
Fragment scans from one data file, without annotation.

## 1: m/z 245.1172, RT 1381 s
91.053 33
107.051 50
121.065 253
137.060 225
138.063 37
151.076 283
152.074 38
213.091 59
226.094 16
227.095 26
241.088 76
245.117 1000
